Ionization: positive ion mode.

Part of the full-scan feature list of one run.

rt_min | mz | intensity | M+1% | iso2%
17.30 | 725.608 | 8.2e1 | - | -
17.30 | 514.419 | 7.8e1 | - | -
17.31 | 383.325 | 1.0e2 | - | -
17.31 | 653.538 | 9.8e1 | - | -
17.31 | 486.384 | 8.6e1 | - | -
17.31 | 719.563 | 7.1e1 | - | -
17.31 | 322.288 | 3.9e1 | - | -
17.32 | 648.604 | 1.6e2 | - | -
17.32 | 451.386 | 1.6e2 | - | -
17.32 | 597.505 | 1.5e2 | - | -
17.32 | 551.512 | 1.5e2 | - | -
17.32 | 711.594 | 8.6e1 | - | -
17.32 | 527.529 | 5.3e1 | - | -
17.33 | 423.342 | 1.1e2 | - | -
17.33 | 540.429 | 8.8e1 | - | -
17.33 | 498.490 | 7.5e1 | - | -
17.33 | 935.729 | 4.8e1 | - | -
17.33 | 700.573 | 1.5e2 | - | -
17.33 | 539.517 | 1.3e2 | - | -
17.33 | 409.342 | 8.0e1 | - | -
17.33 | 584.600 | 6.2e1 | - | -
17.33 | 921.721 | 5.8e1 | - | -
17.33 | 146.981 | 5.5e1 | - | -
17.33 | 536.158 | 4.5e1 | - | -
17.33 | 336.288 | 4.5e1 | - | -
17.34 | 661.550 | 1.2e2 | - | -
17.34 | 609.513 | 1.0e2 | - | -
17.34 | 766.575 | 9.5e1 | - | -
17.34 | 756.625 | 7.5e1 | - | -
17.34 | 291.249 | 5.2e1 | - | -
17.34 | 981.811 | 4.3e1 | - | -
17.35 | 672.565 | 1.5e2 | - | -
17.35 | 443.329 | 1.3e2 | - | -
17.35 | 714.592 | 1.0e2 | - | -
17.35 | 676.648 | 8.7e1 | - | -
17.35 | 500.402 | 7.8e1 | - | -
17.35 | 790.593 | 7.1e1 | - | -
17.35 | 426.380 | 5.6e1 | - | -
17.36 | 701.582 | 1.3e2 | - | -
17.36 | 680.485 | 1.2e2 | - | -
